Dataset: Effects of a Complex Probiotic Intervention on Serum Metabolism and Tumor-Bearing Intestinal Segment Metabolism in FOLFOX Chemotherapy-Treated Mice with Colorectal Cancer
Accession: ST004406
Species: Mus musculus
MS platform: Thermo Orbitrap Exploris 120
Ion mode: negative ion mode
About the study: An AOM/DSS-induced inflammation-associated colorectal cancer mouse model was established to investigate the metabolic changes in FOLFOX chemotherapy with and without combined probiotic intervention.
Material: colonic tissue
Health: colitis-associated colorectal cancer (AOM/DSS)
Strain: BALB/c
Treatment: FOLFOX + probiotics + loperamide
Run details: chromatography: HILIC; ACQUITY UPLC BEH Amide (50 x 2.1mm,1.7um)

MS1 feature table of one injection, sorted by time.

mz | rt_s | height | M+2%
183.926 | 12 | 4.0e5 | -
381.027 | 12 | 8.4e5 | -
378.155 | 12 | 5.5e5 | -
477.302 | 13 | 1.6e6 | -
363.016 | 13 | 1.5e6 | -
367.011 | 13 | 7.8e5 | -
410.160 | 14 | 1.3e6 | -
337.183 | 14 | 1.3e6 | -
417.208 | 14 | 1.2e6 | -
183.004 | 14 | 1.1e6 | -
353.214 | 14 | 9.7e5 | -
250.144 | 14 | 6.7e5 | -
239.996 | 14 | 4.8e5 | -
509.328 | 14 | 4.5e5 | -
495.312 | 14 | 3.2e5 | -
441.251 | 15 | 9.7e5 | -
218.996 | 15 | 9.5e5 | -
303.198 | 15 | 1.4e6 | -
323.152 | 15 | 8.8e5 | -
203.001 | 15 | 8.2e5 | -
483.313 | 15 | 7.7e5 | -
388.972 | 15 | 6.4e5 | -
167.037 | 15 | 5.8e5 | -
225.061 | 15 | 5.6e5 | -
333.006 | 16 | 1.4e6 | -
276.028 | 16 | 1.3e6 | -
224.026 | 16 | 1.3e6 | -
240.057 | 16 | 1.2e6 | -
497.292 | 16 | 3.8e5 | -
237.148 | 17 | 1.2e6 | -
233.012 | 17 | 1.0e6 | -
714.508 | 17 | 1.0e6 | -
80.965 | 18 | 1.7e6 | -
311.294 | 18 | 1.6e6 | -
317.211 | 18 | 1.4e6 | -
269.211 | 18 | 1.1e6 | -
786.503 | 18 | 1.1e6 | -
241.143 | 18 | 9.9e5 | -
557.454 | 18 | 9.6e5 | -
387.325 | 18 | 8.8e5 | -
843.589 | 19 | 1.6e6 | -
1064.819 | 19 | 9.7e5 | -
1038.804 | 19 | 1.1e6 | -
1040.820 | 19 | 9.8e5 | -
1012.791 | 19 | 5.8e5 | -
142.025 | 19 | 5.7e5 | -
337.235 | 20 | 1.5e6 | -
158.201 | 20 | 1.3e6 | -
483.257 | 20 | 9.9e5 | -
1086.805 | 20 | 7.2e5 | -
401.208 | 20 | 7.1e5 | -
1014.805 | 20 | 5.5e5 | -
1085.794 | 20 | 4.2e5 | -
409.234 | 20 | 1.1e6 | -
365.266 | 20 | 9.4e5 | -
377.209 | 20 | 9.0e5 | -
206.081 | 20 | 8.4e5 | -
404.182 | 20 | 6.8e5 | -
381.239 | 20 | 4.3e5 | -
341.248 | 20 | 3.0e5 | -
459.258 | 21 | 1.4e6 | -
423.219 | 21 | 1.2e6 | -
241.020 | 21 | 1.2e6 | -
388.209 | 21 | 1.2e6 | -
507.256 | 21 | 1.1e6 | -
379.224 | 21 | 9.8e5 | -
283.056 | 21 | 8.4e5 | -
283.283 | 21 | 8.1e5 | -
279.258 | 21 | 8.0e5 | -
531.257 | 21 | 7.6e5 | -
317.248 | 21 | 6.9e5 | -
601.372 | 21 | 6.7e5 | -
154.036 | 21 | 5.8e5 | -
599.442 | 21 | 5.1e5 | -
366.224 | 21 | 3.9e5 | -
380.182 | 21 | 3.3e5 | -
823.543 | 22 | 1.6e6 | -
653.453 | 22 | 1.6e6 | -
629.453 | 22 | 1.3e6 | -
412.209 | 22 | 1.3e6 | -
605.453 | 22 | 1.3e6 | -
428.183 | 22 | 1.1e6 | -
625.372 | 22 | 1.1e6 | -
533.455 | 22 | 1.0e6 | -
581.453 | 22 | 9.5e5 | -
353.208 | 22 | 9.5e5 | -
363.207 | 22 | 9.4e5 | -
255.254 | 22 | 8.3e5 | -
133.991 | 22 | 7.9e5 | -
462.322 | 22 | 6.6e5 | -
364.210 | 22 | 6.5e5 | -
645.427 | 22 | 6.3e5 | -
427.178 | 22 | 5.3e5 | -
156.004 | 22 | 5.2e5 | -
100.933 | 22 | 4.8e5 | -
621.426 | 22 | 4.8e5 | -
297.151 | 22 | 4.6e5 | -
121.971 | 22 | 4.2e5 | -
343.264 | 22 | 4.1e5 | -
573.426 | 22 | 3.8e5 | -
454.250 | 22 | 3.6e5 | -
279.028 | 22 | 2.8e5 | -
518.274 | 22 | 1.5e6 | -
429.248 | 22 | 1.4e6 | -
494.274 | 22 | 1.3e6 | -
512.474 | 22 | 1.1e6 | -
176.071 | 22 | 8.2e5 | -
134.894 | 22 | 6.4e5 | -
181.994 | 22 | 5.6e5 | -
451.088 | 22 | 4.8e5 | -
137.010 | 22 | 4.8e5 | -
597.427 | 22 | 4.7e5 | -
206.045 | 23 | 1.7e6 | -
112.954 | 23 | 1.5e6 | -
532.254 | 23 | 1.5e6 | -
476.276 | 23 | 1.4e6 | -
401.289 | 23 | 1.4e6 | -
162.055 | 23 | 9.5e5 | -
86.024 | 23 | 8.7e5 | -
213.185 | 23 | 7.9e5 | -
95.952 | 23 | 7.9e5 | -
234.040 | 23 | 6.5e5 | -
789.505 | 23 | 5.9e5 | -
449.289 | 23 | 4.6e5 | -
117.928 | 23 | 4.0e5 | -
82.954 | 23 | 3.8e5 | -
248.972 | 23 | 3.5e5 | -
339.198 | 23 | 3.5e5 | -
255.069 | 24 | 1.5e6 | -
148.040 | 24 | 1.4e6 | -
171.056 | 24 | 1.4e6 | -
100.004 | 24 | 9.7e5 | -
277.180 | 24 | 7.9e5 | -
312.002 | 24 | 6.2e5 | -
765.504 | 24 | 5.9e5 | -
176.035 | 24 | 4.2e5 | -
174.019 | 24 | 3.4e5 | -
169.123 | 24 | 1.4e6 | -
247.082 | 24 | 1.3e6 | -
431.209 | 24 | 1.1e6 | -
493.242 | 24 | 1.1e6 | -
337.055 | 24 | 1.0e6 | -
484.254 | 24 | 8.5e5 | -
525.268 | 24 | 7.3e5 | -
783.515 | 24 | 5.1e5 | -
172.024 | 24 | 3.3e5 | -
509.272 | 25 | 1.6e6 | -
533.273 | 25 | 1.4e6 | -
487.290 | 25 | 1.2e6 | -
204.029 | 25 | 8.2e5 | -
335.097 | 25 | 7.9e5 | -
394.061 | 25 | 7.7e5 | -
457.279 | 25 | 7.5e5 | -
265.055 | 25 | 7.2e5 | -
180.066 | 25 | 7.0e5 | -
461.274 | 25 | 7.0e5 | -
179.038 | 25 | 5.4e5 | -
130.087 | 25 | 4.7e5 | -
362.035 | 25 | 4.3e5 | -
537.305 | 25 | 4.2e5 | -
227.164 | 25 | 4.1e5 | -
85.029 | 26 | 1.3e6 | -
267.195 | 26 | 1.2e6 | -
187.133 | 26 | 1.1e6 | -
329.017 | 26 | 9.9e5 | -
361.198 | 26 | 7.9e5 | -
83.013 | 26 | 7.6e5 | -
210.982 | 26 | 6.2e5 | -
478.250 | 26 | 5.9e5 | -
443.173 | 26 | 4.4e5 | -
156.189 | 26 | 3.7e5 | -
365.054 | 26 | 3.2e5 | -
127.003 | 26 | 2.7e5 | -
196.985 | 26 | 2.7e5 | -
115.003 | 26 | 1.7e6 | -
243.195 | 26 | 1.7e6 | -
483.272 | 26 | 1.5e6 | -
277.122 | 26 | 8.2e5 | -
255.011 | 26 | 5.4e5 | -
311.221 | 26 | 5.1e5 | -
237.149 | 26 | 5.1e5 | -
271.959 | 26 | 4.0e5 | -
423.250 | 26 | 4.0e5 | -
269.943 | 26 | 3.8e5 | -
272.942 | 26 | 3.7e5 | -
270.945 | 26 | 3.4e5 | -
606.202 | 26 | 3.4e5 | -
269.961 | 26 | 3.3e5 | -
445.188 | 26 | 3.2e5 | -
353.053 | 26 | 2.6e5 | -
819.550 | 26 | 2.4e5 | -
847.581 | 26 | 2.3e5 | -
121.040 | 27 | 1.7e6 | -
471.149 | 27 | 1.4e6 | -
340.117 | 27 | 1.3e6 | -
163.060 | 27 | 1.1e6 | -
335.107 | 27 | 8.5e5 | -
553.372 | 27 | 8.1e5 | -
579.388 | 27 | 8.1e5 | -
435.286 | 27 | 7.1e5 | -
